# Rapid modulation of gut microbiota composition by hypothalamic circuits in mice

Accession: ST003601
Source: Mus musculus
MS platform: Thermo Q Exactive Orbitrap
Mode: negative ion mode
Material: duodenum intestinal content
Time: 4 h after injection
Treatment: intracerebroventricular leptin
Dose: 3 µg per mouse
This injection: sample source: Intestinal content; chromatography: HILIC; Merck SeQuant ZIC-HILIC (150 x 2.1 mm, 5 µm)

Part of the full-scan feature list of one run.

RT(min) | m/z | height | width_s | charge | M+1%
26.24 | 282.9407 | 4.5e4 | 26 | - | -
26.24 | 197.0676 | 4.1e4 | 42 | - | -
26.24 | 220.9628 | 3.8e4 | 55 | - | -
26.24 | 138.0321 | 3.6e4 | 32 | - | -
26.29 | 68.9958 | 4.7e5 | 39 | - | -
26.29 | 148.9812 | 5.1e4 | 68 | - | -
26.29 | 139.8739 | 5.0e4 | 151 | - | -
26.35 | 145.8633 | 5.2e4 | 142 | - | -
26.35 | 205.8403 | 4.1e4 | 26 | - | -
26.35 | 400.2792 | 4.0e4 | 35 | - | -
26.35 | 304.2364 | 3.4e4 | 45 | - | -
26.40 | 146.0293 | 4.6e4 | 68 | - | -
26.40 | 193.8550 | 4.2e4 | 203 | - | -
26.40 | 157.8730 | 3.7e4 | 71 | - | -
26.40 | 222.0273 | 2.9e4 | 23 | - | -
26.45 | 72.9933 | 7.1e4 | 48 | - | -
26.45 | 141.0319 | 5.1e4 | 97 | - | -
26.45 | 165.0315 | 4.7e4 | 22 | - | -
26.45 | 242.8995 | 3.7e4 | 61 | - | -
26.51 | 159.8797 | 9.7e5 | 113 | - | -
26.51 | 170.8718 | 1.6e5 | 276 | - | -
26.51 | 170.9453 | 9.0e4 | 177 | - | -
26.51 | 289.0677 | 6.4e4 | 87 | - | -
26.51 | 184.9029 | 4.7e4 | 42 | - | -
26.51 | 125.8743 | 4.7e4 | 103 | - | -
26.51 | 217.9923 | 4.3e4 | 35 | - | -
26.51 | 164.9389 | 3.8e4 | 55 | - | -
26.56 | 129.9770 | 9.0e5 | 691 | - | -
26.56 | 91.0281 | 3.6e5 | 13 | - | -
26.56 | 187.8735 | 8.4e4 | 96 | - | -
26.56 | 126.8823 | 7.2e4 | 238 | - | -
26.56 | 199.8876 | 6.9e4 | 103 | - | -
26.56 | 182.8975 | 6.3e4 | 100 | - | -
26.56 | 322.8391 | 3.9e4 | 19 | - | -
26.56 | 450.2863 | 3.6e4 | 29 | - | -
26.56 | 255.9220 | 3.5e4 | 52 | - | -
26.56 | 295.2277 | 3.4e4 | 26 | - | -
26.61 | 90.9885 | 8.4e4 | 64 | - | -
26.61 | 217.8781 | 6.5e4 | 203 | - | -
26.61 | 153.0317 | 3.8e4 | 55 | - | -
